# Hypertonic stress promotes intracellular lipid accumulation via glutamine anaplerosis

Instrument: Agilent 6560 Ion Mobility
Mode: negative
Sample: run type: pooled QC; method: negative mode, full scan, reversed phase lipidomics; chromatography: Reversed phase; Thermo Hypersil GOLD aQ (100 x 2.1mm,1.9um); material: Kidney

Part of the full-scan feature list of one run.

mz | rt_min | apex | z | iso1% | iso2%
431.2274 | 8.83 | 8.5e3 | - | - | -
627.0299 | 8.85 | 1.1e4 | - | - | -
525.0217 | 8.85 | 1.0e4 | - | - | -
489.2720 | 8.85 | 9.3e3 | - | - | -
355.2846 | 8.85 | 8.2e3 | - | - | -
415.2318 | 8.85 | 8.1e3 | - | - | -
387.2013 | 8.85 | 7.9e3 | - | - | -
537.0225 | 8.86 | 1.0e4 | - | - | -
603.0293 | 8.88 | 9.5e3 | - | - | -
818.5539 | 8.90 | 1.0e4 | - | - | -
283.0005 | 8.90 | 9.9e3 | - | - | -
315.0071 | 8.90 | 9.1e3 | - | - | -
229.1438 | 8.90 | 8.6e3 | - | - | -
834.5488 | 8.91 | 1.4e4 | 1 | 52 | -
737.0405 | 8.91 | 1.0e4 | - | - | -
186.9993 | 8.91 | 9.8e3 | - | - | -
245.0003 | 8.91 | 8.5e3 | - | - | -
297.0013 | 8.93 | 1.1e4 | - | - | -
409.0106 | 8.93 | 1.0e4 | - | - | -
251.0092 | 8.93 | 8.8e3 | - | - | -
283.0059 | 8.95 | 1.0e4 | - | - | -
264.9908 | 8.98 | 1.1e4 | - | - | -
274.9984 | 8.98 | 9.5e3 | - | - | -
250.9940 | 8.98 | 9.1e3 | - | - | -
321.0076 | 9.01 | 1.0e4 | - | - | -
284.9987 | 9.05 | 1.1e4 | - | - | -
377.0092 | 9.05 | 1.0e4 | - | - | -
267.0007 | 9.06 | 9.0e3 | - | - | -
271.0037 | 9.06 | 8.9e3 | - | - | -
475.0163 | 9.06 | 8.8e3 | - | - | -
465.4307 | 9.08 | 1.9e4 | 1 | 35 | -
254.9872 | 9.08 | 1.3e4 | - | - | -
337.0077 | 9.08 | 1.1e4 | - | - | -
273.0093 | 9.08 | 1.1e4 | - | - | -
292.9972 | 9.08 | 8.0e3 | - | - | -
303.0038 | 9.11 | 1.1e4 | - | - | -
297.0023 | 9.11 | 8.0e3 | - | - | -
401.0098 | 9.13 | 1.4e4 | - | - | -
299.0024 | 9.13 | 1.1e4 | - | - | -
353.0049 | 9.13 | 1.0e4 | - | - | -
267.0061 | 9.15 | 8.1e3 | - | - | -
624.4238 | 9.16 | 2.3e4 | 1 | 42 | -
305.0058 | 9.16 | 1.0e4 | - | - | -
276.9968 | 9.18 | 1.3e4 | - | - | -
241.0073 | 9.18 | 1.2e4 | - | - | -
517.0201 | 9.23 | 9.5e3 | - | - | -
369.3004 | 9.25 | 1.3e4 | - | - | -
677.4327 | 9.25 | 1.3e4 | 1 | 49 | -
214.9948 | 9.25 | 9.5e3 | - | - | -
536.3714 | 9.31 | 1.4e4 | 1 | 40 | -
274.9989 | 9.31 | 1.0e4 | - | - | -
212.9970 | 9.31 | 8.4e3 | - | - | -
176.9979 | 9.33 | 1.2e4 | - | - | -
283.0045 | 9.33 | 1.1e4 | - | - | -
575.0278 | 9.33 | 1.0e4 | - | - | -
813.5969 | 9.33 | 9.1e3 | - | - | -
829.5923 | 9.35 | 1.6e4 | 1 | 59 | -
405.0141 | 9.35 | 1.5e4 | - | - | -
367.0082 | 9.35 | 1.2e4 | - | - | -
251.0040 | 9.35 | 9.4e3 | - | - | -
265.0090 | 9.35 | 7.7e3 | - | - | -
269.0014 | 9.36 | 1.5e4 | - | - | -
333.0093 | 9.36 | 1.2e4 | - | - | -
429.0158 | 9.36 | 1.0e4 | - | - | -
162.9824 | 9.36 | 1.0e4 | - | - | -
244.9970 | 9.36 | 9.9e3 | - | - | -
315.0056 | 9.36 | 9.9e3 | - | - | -
216.9911 | 9.36 | 9.3e3 | - | - | -
218.9878 | 9.36 | 9.1e3 | - | - | -
219.0039 | 9.36 | 8.8e3 | - | - | -
311.0046 | 9.36 | 8.4e3 | - | - | -
222.9987 | 9.36 | 8.2e3 | - | - | -
204.9908 | 9.38 | 1.5e4 | - | - | -
387.0144 | 9.38 | 1.3e4 | - | - | -
359.0032 | 9.38 | 1.3e4 | - | - | -
315.0078 | 9.38 | 9.5e3 | - | - | -
562.3872 | 9.40 | 1.4e4 | 1 | 37 | -
415.0145 | 9.40 | 1.4e4 | - | - | -
469.0193 | 9.40 | 1.3e4 | - | - | -
313.0058 | 9.40 | 1.2e4 | - | - | -
285.0003 | 9.40 | 1.2e4 | - | - | -
321.0066 | 9.40 | 1.2e4 | - | - | -
421.0120 | 9.40 | 1.1e4 | - | - | -
296.9996 | 9.40 | 1.1e4 | - | - | -
305.0052 | 9.40 | 1.0e4 | - | - | -
836.5634 | 9.40 | 1.0e4 | - | - | -
337.0082 | 9.40 | 1.0e4 | - | - | -
266.9996 | 9.40 | 1.0e4 | - | - | -
369.0326 | 9.40 | 8.8e3 | - | - | -
233.0034 | 9.40 | 8.5e3 | - | - | -
567.0221 | 9.40 | 8.5e3 | - | - | -
242.9909 | 9.41 | 1.3e4 | - | - | -
459.0168 | 9.41 | 1.1e4 | - | - | -
463.0165 | 9.41 | 1.0e4 | - | - | -
292.9991 | 9.41 | 8.8e3 | - | - | -
252.9906 | 9.41 | 8.7e3 | - | - | -
329.0052 | 9.43 | 1.1e4 | - | - | -
299.0026 | 9.44 | 1.1e4 | - | - | -
230.9870 | 9.44 | 9.8e3 | - | - | -
270.9967 | 9.44 | 8.1e3 | - | - | -
261.0007 | 9.44 | 7.7e3 | - | - | -
279.0016 | 9.46 | 8.9e3 | - | - | -
820.5685 | 9.46 | 8.9e3 | - | - | -
506.3339 | 9.46 | 8.5e3 | - | - | -
335.0058 | 9.48 | 1.1e4 | - | - | -
507.0210 | 9.48 | 1.0e4 | - | - | -
263.0101 | 9.48 | 8.7e3 | - | - | -
565.0251 | 9.49 | 1.1e4 | - | - | -
813.0483 | 9.49 | 8.6e3 | - | - | -
266.9880 | 9.49 | 8.4e3 | - | - | -
218.9969 | 9.49 | 8.0e3 | - | - | -
611.0297 | 9.51 | 1.2e4 | - | - | -
517.0195 | 9.51 | 1.1e4 | - | - | -
685.0371 | 9.51 | 1.0e4 | - | - | -
657.0347 | 9.51 | 1.0e4 | - | - | -
521.0212 | 9.51 | 1.0e4 | - | - | -
789.0445 | 9.51 | 1.0e4 | - | - | -
567.0250 | 9.51 | 1.0e4 | - | - | -
393.0108 | 9.51 | 9.9e3 | - | - | -
671.0360 | 9.51 | 9.8e3 | - | - | -
833.0489 | 9.51 | 8.9e3 | - | - | -
937.0570 | 9.51 | 8.6e3 | - | - | -
158.9770 | 9.51 | 8.2e3 | - | - | -
899.0542 | 9.51 | 8.0e3 | - | - | -
921.0562 | 9.51 | 7.9e3 | - | - | -
943.0577 | 9.51 | 7.8e3 | - | - | -
919.0552 | 9.51 | 7.7e3 | - | - | -
146.9866 | 9.51 | 7.7e3 | - | - | -
511.0229 | 9.53 | 1.1e4 | - | - | -
539.0242 | 9.53 | 1.1e4 | - | - | -
525.0241 | 9.53 | 1.0e4 | - | - | -
653.0346 | 9.53 | 9.9e3 | - | - | -
749.0425 | 9.53 | 9.6e3 | - | - | -
479.4457 | 9.53 | 9.4e3 | - | - | -
701.0375 | 9.53 | 9.3e3 | - | - | -
869.0509 | 9.53 | 8.8e3 | - | - | -
825.0476 | 9.53 | 8.6e3 | - | - | -
827.0482 | 9.53 | 8.6e3 | - | - | -
859.0501 | 9.53 | 8.3e3 | - | - | -
939.0577 | 9.53 | 7.7e3 | - | - | -
863.5823 | 9.53 | 7.7e3 | - | - | -
865.5008 | 9.54 | 2.0e4 | 1 | 68 | -
139.0065 | 9.54 | 1.3e4 | - | - | -
509.0217 | 9.54 | 1.2e4 | - | - | -
545.0231 | 9.54 | 1.1e4 | - | - | -
595.0266 | 9.54 | 1.1e4 | - | - | -
581.0246 | 9.54 | 1.1e4 | - | - | -
631.0293 | 9.54 | 1.1e4 | - | - | -
651.0328 | 9.54 | 1.0e4 | - | - | -
773.0425 | 9.54 | 1.0e4 | - | - | -
585.0263 | 9.54 | 1.0e4 | - | - | -
739.0411 | 9.54 | 1.0e4 | - | - | -
553.0239 | 9.54 | 1.0e4 | - | - | -
689.0368 | 9.54 | 1.0e4 | - | - | -
691.0356 | 9.54 | 1.0e4 | - | - | -
231.0867 | 9.54 | 1.0e4 | - | - | -
599.0264 | 9.54 | 1.0e4 | - | - | -
593.5136 | 9.54 | 1.0e4 | - | - | -
778.5028 | 9.54 | 9.9e3 | - | - | -
639.0336 | 9.54 | 9.9e3 | - | - | -
317.1592 | 9.54 | 9.8e3 | - | - | -
793.0453 | 9.54 | 9.7e3 | - | - | -
743.0403 | 9.54 | 9.7e3 | - | - | -
667.0346 | 9.54 | 9.7e3 | - | - | -
769.0433 | 9.54 | 9.7e3 | - | - | -
745.0397 | 9.54 | 9.6e3 | - | - | -
757.0420 | 9.54 | 9.5e3 | - | - | -
787.0442 | 9.54 | 9.4e3 | - | - | -
837.0481 | 9.54 | 9.0e3 | - | - | -
947.0582 | 9.54 | 8.8e3 | - | - | -
907.0547 | 9.54 | 8.7e3 | - | - | -
887.0527 | 9.54 | 8.6e3 | - | - | -
403.1960 | 9.54 | 8.6e3 | - | - | -
845.0502 | 9.54 | 8.5e3 | - | - | -
859.0553 | 9.54 | 8.5e3 | - | - | -
885.0527 | 9.54 | 8.4e3 | - | - | -
287.1166 | 9.54 | 8.4e3 | - | - | -
909.0553 | 9.54 | 8.4e3 | - | - | -
891.0538 | 9.54 | 8.3e3 | - | - | -
945.0574 | 9.54 | 8.3e3 | - | - | -
901.0541 | 9.54 | 8.3e3 | - | - | -
911.0559 | 9.54 | 8.1e3 | - | - | -
429.2105 | 9.54 | 8.1e3 | - | - | -
923.0562 | 9.54 | 8.0e3 | - | - | -
651.5492 | 9.54 | 7.9e3 | - | - | -
1019.0642 | 9.54 | 7.8e3 | - | - | -
925.0568 | 9.54 | 7.8e3 | - | - | -
609.5073 | 9.54 | 7.8e3 | - | - | -
951.0581 | 9.54 | 7.6e3 | - | - | -
1253.7694 | 9.56 | 1.7e4 | 1 | 87 | -
495.4407 | 9.56 | 1.6e4 | 1 | 36 | -
459.2276 | 9.56 | 1.4e4 | - | - | -
591.0289 | 9.56 | 1.2e4 | - | - | -
529.0237 | 9.56 | 1.2e4 | - | - | -
917.5380 | 9.56 | 1.2e4 | - | - | -
553.4813 | 9.56 | 1.2e4 | - | - | -
733.0403 | 9.56 | 1.1e4 | - | - | -
607.0307 | 9.56 | 1.1e4 | - | - | -
577.0261 | 9.56 | 1.1e4 | - | - | -
655.0342 | 9.56 | 1.1e4 | - | - | -
527.0226 | 9.56 | 1.1e4 | - | - | -
431.2270 | 9.56 | 1.1e4 | - | - | -
397.2063 | 9.56 | 1.1e4 | - | - | -
111.0448 | 9.56 | 1.1e4 | - | - | -
705.0376 | 9.56 | 1.1e4 | - | - | -
535.0215 | 9.56 | 1.1e4 | - | - | -
659.0331 | 9.56 | 1.1e4 | - | - | -
589.0291 | 9.56 | 1.1e4 | - | - | -
415.2323 | 9.56 | 1.0e4 | - | - | -
731.0399 | 9.56 | 9.9e3 | - | - | -
847.0502 | 9.56 | 9.7e3 | - | - | -
299.1491 | 9.56 | 9.6e3 | - | - | -
851.0498 | 9.56 | 9.6e3 | - | - | -
795.0452 | 9.56 | 9.6e3 | - | - | -
735.0419 | 9.56 | 9.6e3 | - | - | -
647.0321 | 9.56 | 9.4e3 | - | - | -
835.0486 | 9.56 | 9.3e3 | - | - | -
867.0517 | 9.56 | 9.2e3 | - | - | -
811.0473 | 9.56 | 9.2e3 | - | - | -
839.0485 | 9.56 | 9.1e3 | - | - | -
863.0521 | 9.56 | 9.0e3 | - | - | -
565.5175 | 9.56 | 8.9e3 | - | - | -
767.0443 | 9.56 | 8.9e3 | - | - | -
829.0488 | 9.56 | 8.7e3 | - | - | -
853.0501 | 9.56 | 8.7e3 | - | - | -
762.5074 | 9.56 | 8.6e3 | - | - | -
855.0496 | 9.56 | 8.6e3 | - | - | -
245.1023 | 9.56 | 8.6e3 | - | - | -
895.0539 | 9.56 | 8.5e3 | - | - | -
849.0508 | 9.56 | 8.4e3 | - | - | -
339.1990 | 9.56 | 7.9e3 | - | - | -
315.1444 | 9.56 | 7.9e3 | - | - | -
967.0581 | 9.56 | 7.8e3 | - | - | -
481.4242 | 9.56 | 7.8e3 | - | - | -
551.4665 | 9.56 | 7.7e3 | - | - | -
461.2366 | 9.56 | 7.6e3 | - | - | -
957.0590 | 9.56 | 7.6e3 | - | - | -
995.0617 | 9.56 | 7.6e3 | - | - | -
929.0564 | 9.56 | 7.6e3 | - | - | -
185.0276 | 9.58 | 2.4e4 | - | - | -
1270.7591 | 9.58 | 1.8e4 | 1 | 101 | -
489.2718 | 9.58 | 1.3e4 | - | - | -
579.0269 | 9.58 | 1.3e4 | - | - | -
483.0176 | 9.58 | 1.3e4 | - | - | -
265.1473 | 9.58 | 1.2e4 | - | - | -
387.2010 | 9.58 | 1.2e4 | - | - | -
563.0243 | 9.58 | 1.2e4 | - | - | -
725.0389 | 9.58 | 1.1e4 | - | - | -
846.5855 | 9.58 | 1.1e4 | 1 | 65 | -
623.0311 | 9.58 | 1.1e4 | - | - | -
641.0324 | 9.58 | 1.1e4 | - | - | -
673.0350 | 9.58 | 1.1e4 | - | - | -
695.0349 | 9.58 | 1.1e4 | - | - | -
587.0273 | 9.58 | 1.1e4 | - | - | -
681.0349 | 9.58 | 1.0e4 | - | - | -
683.0359 | 9.58 | 1.0e4 | - | - | -
729.0397 | 9.58 | 1.0e4 | - | - | -
751.0426 | 9.58 | 1.0e4 | - | - | -
185.0813 | 9.58 | 1.0e4 | - | - | -
663.0323 | 9.58 | 9.8e3 | - | - | -
815.0473 | 9.58 | 9.8e3 | - | - | -
345.1548 | 9.58 | 9.7e3 | - | - | -
785.0451 | 9.58 | 9.5e3 | - | - | -
871.0520 | 9.58 | 9.5e3 | - | - | -
523.4718 | 9.58 | 9.4e3 | - | - | -
127.0396 | 9.58 | 9.2e3 | - | - | -
445.2424 | 9.58 | 9.2e3 | - | - | -
803.0459 | 9.58 | 9.1e3 | - | - | -
817.0474 | 9.58 | 9.1e3 | - | - | -
199.0033 | 9.58 | 8.9e3 | - | - | -
357.1896 | 9.58 | 8.9e3 | - | - | -
505.2633 | 9.58 | 8.3e3 | - | - | -
953.0590 | 9.58 | 8.1e3 | - | - | -
447.2219 | 9.58 | 8.1e3 | - | - | -
961.0594 | 9.58 | 8.0e3 | - | - | -
959.0598 | 9.58 | 8.0e3 | - | - | -
897.0535 | 9.58 | 7.9e3 | - | - | -
997.0623 | 9.58 | 7.9e3 | - | - | -
975.0610 | 9.58 | 7.9e3 | - | - | -
491.2788 | 9.58 | 7.8e3 | - | - | -
917.0554 | 9.58 | 7.8e3 | - | - | -
979.0612 | 9.58 | 7.8e3 | - | - | -
313.2377 | 9.58 | 7.7e3 | - | - | -
557.0265 | 9.59 | 1.2e4 | - | - | -
513.0208 | 9.59 | 1.2e4 | - | - | -
593.0291 | 9.59 | 1.1e4 | - | - | -
633.0316 | 9.59 | 1.1e4 | - | - | -
677.0340 | 9.59 | 1.1e4 | - | - | -
609.0296 | 9.59 | 1.1e4 | - | - | -
645.0308 | 9.59 | 1.1e4 | - | - | -
625.0321 | 9.59 | 1.1e4 | - | - | -
491.0190 | 9.59 | 1.1e4 | - | - | -
703.0389 | 9.59 | 1.0e4 | - | - | -
637.0319 | 9.59 | 1.0e4 | - | - | -
699.0376 | 9.59 | 1.0e4 | - | - | -
719.0393 | 9.59 | 1.0e4 | - | - | -
649.0320 | 9.59 | 1.0e4 | - | - | -
687.0368 | 9.59 | 1.0e4 | - | - | -
801.0461 | 9.59 | 9.9e3 | - | - | -
781.0451 | 9.59 | 9.8e3 | - | - | -
713.0376 | 9.59 | 9.6e3 | - | - | -
635.0318 | 9.59 | 9.3e3 | - | - | -
617.0293 | 9.59 | 9.3e3 | - | - | -
805.0452 | 9.59 | 9.2e3 | - | - | -
373.1857 | 9.59 | 9.1e3 | - | - | -
821.0473 | 9.59 | 9.1e3 | - | - | -
791.0439 | 9.59 | 9.0e3 | - | - | -
931.0568 | 9.59 | 8.9e3 | - | - | -
879.0524 | 9.59 | 8.8e3 | - | - | -
893.0539 | 9.59 | 8.8e3 | - | - | -
905.0547 | 9.59 | 8.0e3 | - | - | -
913.0558 | 9.59 | 8.0e3 | - | - | -
453.3940 | 9.59 | 7.9e3 | - | - | -
941.0585 | 9.59 | 7.7e3 | - | - | -
999.0621 | 9.59 | 7.6e3 | - | - | -
173.0452 | 9.61 | 1.4e4 | - | - | -
497.0208 | 9.61 | 1.2e4 | - | - | -
741.0400 | 9.61 | 1.1e4 | - | - | -
523.0216 | 9.61 | 1.1e4 | - | - | -
709.0362 | 9.61 | 1.1e4 | - | - | -
727.0380 | 9.61 | 1.0e4 | - | - | -
669.0343 | 9.61 | 1.0e4 | - | - | -
707.0378 | 9.61 | 1.0e4 | - | - | -
697.0374 | 9.61 | 1.0e4 | - | - | -
721.0401 | 9.61 | 1.0e4 | - | - | -
783.0444 | 9.61 | 9.7e3 | - | - | -
571.0277 | 9.61 | 9.5e3 | - | - | -
823.0469 | 9.61 | 9.5e3 | - | - | -
927.0568 | 9.61 | 9.3e3 | - | - | -
883.0524 | 9.61 | 8.6e3 | - | - | -
881.0529 | 9.61 | 8.4e3 | - | - | -
965.0589 | 9.61 | 7.7e3 | - | - | -
973.0606 | 9.61 | 7.6e3 | - | - | -
463.0165 | 9.63 | 1.2e4 | - | - | -
349.0073 | 9.63 | 1.2e4 | - | - | -
485.0172 | 9.63 | 1.1e4 | - | - | -
549.0219 | 9.63 | 1.1e4 | - | - | -
495.0197 | 9.63 | 1.1e4 | - | - | -
573.0265 | 9.63 | 1.0e4 | - | - | -
263.0026 | 9.63 | 9.9e3 | - | - | -
753.0426 | 9.63 | 9.6e3 | - | - | -
799.0465 | 9.63 | 9.3e3 | - | - | -
777.0431 | 9.63 | 9.1e3 | - | - | -
809.0455 | 9.63 | 9.0e3 | - | - | -
861.0510 | 9.63 | 8.4e3 | - | - | -
949.0585 | 9.63 | 8.4e3 | - | - | -
889.0533 | 9.63 | 8.3e3 | - | - | -
1144.9254 | 9.63 | 8.0e3 | - | - | -
1017.0644 | 9.63 | 7.8e3 | - | - | -
397.0130 | 9.64 | 1.2e4 | - | - | -
499.0186 | 9.64 | 1.1e4 | - | - | -
613.0279 | 9.64 | 1.1e4 | - | - | -
541.0243 | 9.64 | 1.1e4 | - | - | -
603.0294 | 9.64 | 9.9e3 | - | - | -
759.0406 | 9.64 | 9.5e3 | - | - | -
266.9987 | 9.64 | 9.3e3 | - | - | -
229.0077 | 9.64 | 7.9e3 | - | - | -
158.9768 | 9.64 | 7.7e3 | - | - | -
531.0212 | 9.66 | 1.1e4 | - | - | -
693.0363 | 9.66 | 1.1e4 | - | - | -
761.0420 | 9.68 | 9.1e3 | - | - | -
236.9972 | 9.69 | 1.4e4 | - | - | -
551.0249 | 9.69 | 1.2e4 | - | - | -
244.9848 | 9.69 | 9.7e3 | - | - | -
202.9944 | 9.69 | 8.6e3 | - | - | -
435.0132 | 9.71 | 1.3e4 | - | - | -
254.9873 | 9.71 | 1.2e4 | - | - | -
231.0035 | 9.71 | 1.1e4 | - | - | -
295.0057 | 9.71 | 8.6e3 | - | - | -
242.9878 | 9.73 | 1.1e4 | - | - | -
251.0009 | 9.73 | 9.2e3 | - | - | -
337.0077 | 9.74 | 1.1e4 | - | - | -
239.0587 | 9.74 | 1.1e4 | - | - | -
255.0044 | 9.74 | 9.8e3 | - | - | -
808.5346 | 9.76 | 8.7e3 | - | - | -
335.0026 | 9.78 | 1.2e4 | - | - | -
218.9879 | 9.78 | 9.6e3 | - | - | -
276.9933 | 9.79 | 1.3e4 | - | - | -
433.0114 | 9.81 | 1.3e4 | - | - | -
304.9999 | 9.81 | 1.1e4 | - | - | -
489.0188 | 9.81 | 1.0e4 | - | - | -
369.0035 | 9.83 | 1.2e4 | - | - | -
241.0057 | 9.83 | 1.2e4 | - | - | -
329.0056 | 9.83 | 1.1e4 | - | - | -
315.0039 | 9.83 | 9.8e3 | - | - | -
233.0033 | 9.83 | 8.5e3 | - | - | -
754.5024 | 9.84 | 1.3e4 | 1 | 47 | -
254.9923 | 9.84 | 1.1e4 | - | - | -
305.0202 | 9.84 | 9.5e3 | - | - | -
369.0325 | 9.84 | 8.3e3 | - | - | -
241.0080 | 9.86 | 1.2e4 | - | - | -
335.0063 | 9.86 | 1.0e4 | - | - | -
738.5061 | 9.86 | 9.1e3 | 1 | 59 | -
266.9992 | 9.86 | 8.8e3 | - | - | -
212.9974 | 9.88 | 7.6e3 | - | - | -
296.9972 | 9.89 | 9.5e3 | - | - | -
250.9941 | 9.94 | 7.9e3 | - | - | -
331.0032 | 9.96 | 1.3e4 | - | - | -
264.9953 | 9.96 | 1.1e4 | - | - | -
284.9988 | 9.98 | 9.7e3 | - | - | -
